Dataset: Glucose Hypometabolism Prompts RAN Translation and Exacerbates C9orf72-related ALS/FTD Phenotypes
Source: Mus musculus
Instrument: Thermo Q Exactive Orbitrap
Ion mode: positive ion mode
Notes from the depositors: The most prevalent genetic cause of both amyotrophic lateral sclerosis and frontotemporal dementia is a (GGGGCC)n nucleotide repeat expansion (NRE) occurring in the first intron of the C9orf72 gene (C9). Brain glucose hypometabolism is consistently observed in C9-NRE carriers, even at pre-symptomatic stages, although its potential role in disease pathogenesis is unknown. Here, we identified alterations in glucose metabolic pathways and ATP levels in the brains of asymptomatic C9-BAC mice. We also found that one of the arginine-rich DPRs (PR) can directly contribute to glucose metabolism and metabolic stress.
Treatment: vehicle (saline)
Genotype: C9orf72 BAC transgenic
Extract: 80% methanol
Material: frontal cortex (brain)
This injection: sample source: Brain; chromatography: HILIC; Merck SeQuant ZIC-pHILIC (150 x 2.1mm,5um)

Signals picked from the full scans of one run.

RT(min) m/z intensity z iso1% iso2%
5.10 216.195 3.4e4 - - -
5.10 230.211 2.2e4 - - -
5.10 168.112 2.2e4 - - -
5.12 144.138 2.2e5 - - -
5.12 687.429 9.7e4 - - -
5.12 124.112 9.3e4 - - -
5.12 218.211 9.0e4 - - -
5.12 126.091 6.5e4 - - -
5.12 225.167 2.5e4 - - -
5.16 136.056 1.0e5 - - -
5.16 192.137 9.7e4 - - -
5.16 73.028 9.4e4 - - -
5.16 71.012 5.9e4 - - -
5.18 542.188 1.7e5 - - -
5.18 350.093 1.2e5 - - -
5.18 573.145 8.9e4 - - -
5.18 232.169 6.9e4 - - -
5.18 178.091 3.0e4 - - -
5.18 186.148 2.8e4 - - -
5.18 80.948 2.4e4 - - -
5.20 270.146 2.4e5 - - -
5.20 311.113 1.6e5 - - -
5.20 566.168 8.9e4 - - -
5.20 140.070 7.6e4 - - -
5.20 194.084 7.5e4 - - -
5.20 71.012 4.5e4 - - -
5.22 160.133 1.3e5 - - -
5.22 119.035 1.0e5 - - -
5.22 186.091 9.6e4 - - -
5.22 586.151 8.1e4 - - -
5.22 122.547 3.7e4 - - -
5.22 73.027 3.5e4 - - -
5.24 587.148 3.1e5 1 21 -
5.24 293.102 1.5e5 - - -
5.24 633.166 1.4e5 1 26 -
5.24 178.071 1.1e5 - - -
5.24 840.247 6.8e4 - - -
5.24 133.048 5.5e4 - - -
5.24 164.055 2.5e4 - - -
5.26 112.086 2.5e5 - - -
